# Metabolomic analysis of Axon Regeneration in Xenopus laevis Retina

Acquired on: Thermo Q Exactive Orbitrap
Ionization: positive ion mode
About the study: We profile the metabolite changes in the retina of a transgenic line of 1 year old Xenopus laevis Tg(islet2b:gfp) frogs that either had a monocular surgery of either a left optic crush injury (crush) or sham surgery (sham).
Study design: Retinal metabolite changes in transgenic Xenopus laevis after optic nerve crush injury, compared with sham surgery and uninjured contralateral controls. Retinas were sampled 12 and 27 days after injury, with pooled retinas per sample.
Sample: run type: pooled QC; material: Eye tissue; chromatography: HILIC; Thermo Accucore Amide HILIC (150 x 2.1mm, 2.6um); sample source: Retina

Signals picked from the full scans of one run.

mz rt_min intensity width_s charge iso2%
460.268 1.97 1.3e6 4 1 -
125.107 1.97 1.1e6 4 - -
82.053 1.97 9.7e5 4 - -
198.097 1.97 8.9e5 4 - -
564.358 1.97 8.5e5 4 1 -
353.185 1.97 7.0e5 4 - -
220.090 1.97 6.2e5 4 - -
646.400 1.97 5.6e5 4 1 -
277.077 1.97 5.3e5 4 - -
314.305 1.97 4.7e5 4 1 -
313.321 1.97 4.3e5 4 - -
432.237 1.97 4.2e5 4 - -
139.050 1.97 3.8e5 4 - -
322.135 1.97 3.7e5 4 - -
440.409 1.97 3.7e5 4 - -
115.123 1.97 3.5e5 4 - -
173.107 1.97 3.2e5 4 - -
328.138 1.97 3.2e5 4 - -
213.152 1.97 3.0e5 4 - -
350.326 1.97 3.0e5 4 - -
608.384 1.97 2.8e5 13 1 -
258.279 1.97 2.8e5 4 - -
484.168 1.97 2.7e5 5 - -
179.063 1.97 2.7e5 4 - -
462.241 1.97 2.3e5 4 - -
285.209 1.97 2.2e5 4 - -
690.425 1.97 2.1e5 4 - -
569.313 1.97 1.7e5 21 - -
347.130 1.97 1.6e5 6 - -
326.157 1.97 1.6e5 8 - -
602.236 1.97 1.6e5 5 - -
544.332 1.97 1.5e5 9 - -
585.287 1.97 1.5e5 20 - -
634.451 1.97 1.5e5 5 - -
648.379 1.97 1.4e5 4 - -
91.055 1.97 1.3e5 4 - -
174.185 1.97 1.1e5 9 - -
403.193 1.97 1.1e5 7 - -
343.104 1.97 1.1e5 10 - -
332.271 1.97 1.1e5 7 - -
554.316 1.97 1.1e5 7 - -
280.190 1.97 1.1e5 9 - -
151.096 1.97 1.0e5 7 - -
368.288 1.97 1.0e5 8 - -
334.286 1.97 1.0e5 8 - -
141.102 1.97 1.0e5 3 - -
477.230 1.97 1.0e5 5 - -
266.196 1.97 9.8e4 7 - -
389.177 1.97 9.5e4 3 - -
598.342 1.97 9.3e4 8 - -
234.204 1.97 9.2e4 6 - -
309.226 1.97 9.1e4 8 - -
220.118 1.97 8.5e4 16 - -
100.087 1.98 1.3e5 4 - -
336.274 2.05 9.3e4 5 - -
317.215 2.07 6.9e5 6 - -
102.055 2.07 6.7e5 9 - -
84.058 2.07 2.4e5 9 - -
146.117 2.21 1.4e6 8 - -
349.182 2.21 9.3e5 8 1 -
79.990 2.21 8.9e5 5 - -
393.209 2.21 7.5e5 8 1 -
88.113 2.21 6.1e5 8 - -
277.113 2.21 5.4e5 8 1 -
233.201 2.21 4.5e5 8 - -
409.183 2.21 4.3e5 8 - -
279.083 2.21 2.7e5 9 1 -
87.100 2.21 2.5e5 8 - -
106.046 2.21 2.0e5 5 - -
493.312 2.21 2.0e5 5 - -
301.075 2.21 2.0e5 8 - -
527.273 2.21 1.5e5 8 - -
541.261 2.21 1.5e5 8 - -
537.339 2.21 1.5e5 8 - -
377.214 2.21 1.4e5 8 - -
597.339 2.21 1.4e5 8 - -
333.188 2.21 1.3e5 8 - -
587.273 2.21 1.3e5 8 - -
393.187 2.21 1.2e5 10 - -
303.141 2.21 1.1e5 9 - -
581.365 2.21 1.0e5 9 - -
298.185 2.21 8.3e4 8 - -
314.305 2.23 3.2e5 8 1 -
320.289 2.23 2.7e5 9 - -
301.329 2.23 2.4e5 9 - -
337.146 2.23 2.2e5 7 - -
354.148 2.23 2.2e5 9 - -
371.091 2.23 2.0e5 8 - -
319.295 2.23 1.9e5 8 - -
495.089 2.23 1.8e5 7 - -
306.160 2.23 1.5e5 7 - -
690.426 2.23 1.5e5 8 - -
577.413 2.23 1.4e5 7 - -
312.289 2.23 1.3e5 9 - -
285.327 2.23 1.3e5 7 - -
313.198 2.23 1.2e5 8 - -
449.286 2.23 1.2e5 9 - -
326.217 2.23 1.2e5 8 - -
91.054 2.23 1.1e5 5 - -
218.108 2.23 1.0e5 8 - -
242.284 2.23 1.0e5 7 - -
430.243 2.23 8.9e4 7 - -
239.148 2.25 3.7e5 7 - -
277.077 2.25 3.7e5 8 - -
488.357 2.25 3.5e5 7 - -
557.178 2.25 3.0e5 7 - -
285.289 2.25 2.5e5 8 - -
652.410 2.25 1.7e5 7 1 -
278.067 2.25 1.7e5 7 - -
283.174 2.25 1.5e5 8 - -
621.439 2.25 1.2e5 7 - -
350.166 2.25 1.1e5 8 - -
306.306 2.25 9.9e4 8 - -
174.185 2.25 9.6e4 10 - -
428.336 2.25 9.4e4 8 - -
196.126 2.25 9.1e4 7 - -
270.279 2.28 1.6e5 8 - -
195.149 2.28 1.2e5 7 - -
203.175 2.28 1.2e5 8 - -
119.118 2.28 1.1e5 9 - -
318.278 2.30 2.7e5 8 - -
366.291 2.30 1.9e5 9 - -
274.170 2.30 1.3e5 9 - -
330.315 2.30 1.0e5 8 - -
289.141 2.30 9.8e4 9 - -
358.258 2.30 9.6e4 16 - -
119.085 2.30 8.8e4 12 - -
502.372 2.30 8.2e4 10 - -
97.040 2.52 1.4e6 13 - -
476.306 2.52 1.3e6 4 1 -
365.157 2.52 1.3e6 4 1 -
239.149 2.52 1.3e6 4 1 -
228.268 2.52 1.2e6 4 1 -
326.378 2.52 1.2e6 4 1 -
139.123 2.52 1.1e6 4 - -
198.098 2.52 1.1e6 4 - -
308.243 2.52 1.1e6 4 1 -
141.139 2.52 1.1e6 4 - -
100.112 2.52 1.1e6 4 - -
127.123 2.52 1.1e6 4 - -
331.209 2.52 1.0e6 4 - -
314.305 2.52 1.0e6 4 1 -
296.243 2.52 1.0e6 4 1 -
102.128 2.52 1.0e6 6 - -
69.045 2.52 9.8e5 7 - -
416.285 2.52 9.8e5 4 1 -
409.183 2.52 9.7e5 4 1 -
576.410 2.52 9.6e5 4 1 -
318.279 2.52 9.4e5 4 1 -
130.159 2.52 9.3e5 4 - -
182.190 2.52 9.3e5 4 - -
277.077 2.52 9.2e5 4 1 -
336.237 2.52 9.0e5 4 - -
532.384 2.52 8.8e5 4 1 -
437.235 2.52 8.7e5 4 - -
312.362 2.52 8.6e5 4 - -
301.075 2.52 8.5e5 5 - -
277.105 2.52 8.3e5 4 - -
374.341 2.52 8.3e5 4 1 -
270.279 2.52 8.2e5 4 - -
313.321 2.52 7.8e5 4 1 -
371.092 2.52 7.8e5 4 1 -
296.294 2.52 7.8e5 4 - -
321.131 2.52 7.6e5 4 - -
196.206 2.52 7.6e5 4 - -
312.289 2.52 7.6e5 4 - -
488.357 2.52 7.5e5 4 1 -
566.345 2.52 7.5e5 4 1 25
359.222 2.52 7.4e5 4 - -
620.436 2.52 7.3e5 4 - -
387.087 2.52 7.2e5 4 1 -
270.315 2.52 7.1e5 4 - -
114.128 2.52 7.1e5 4 - -
299.305 2.52 7.0e5 4 - -
366.292 2.52 7.0e5 4 - -
520.332 2.52 6.9e5 4 1 -
91.055 2.52 6.8e5 4 - -
557.179 2.52 6.7e5 5 1 -
453.209 2.52 6.7e5 4 1 -
271.274 2.52 6.4e5 4 - -
388.393 2.52 6.3e5 5 1 -
220.090 2.52 6.3e5 4 - -
330.315 2.52 6.1e5 4 - -
278.067 2.52 6.1e5 4 2 -
285.290 2.52 6.1e5 4 - -
215.125 2.52 6.0e5 4 - -
326.253 2.52 6.0e5 4 - -
258.279 2.52 5.9e5 4 - -
118.123 2.52 5.9e5 4 - -
119.118 2.52 5.9e5 4 - -
354.409 2.52 5.9e5 4 - -
610.371 2.52 5.8e5 4 1 38
493.313 2.52 5.7e5 4 - -
121.975 2.52 5.6e5 8 - -
242.284 2.52 5.6e5 4 - -
313.198 2.52 5.5e5 4 - -
144.982 2.52 5.5e5 4 - -
444.331 2.52 5.5e5 4 - -
483.165 2.52 5.4e5 4 1 -
664.462 2.52 5.3e5 4 1 -
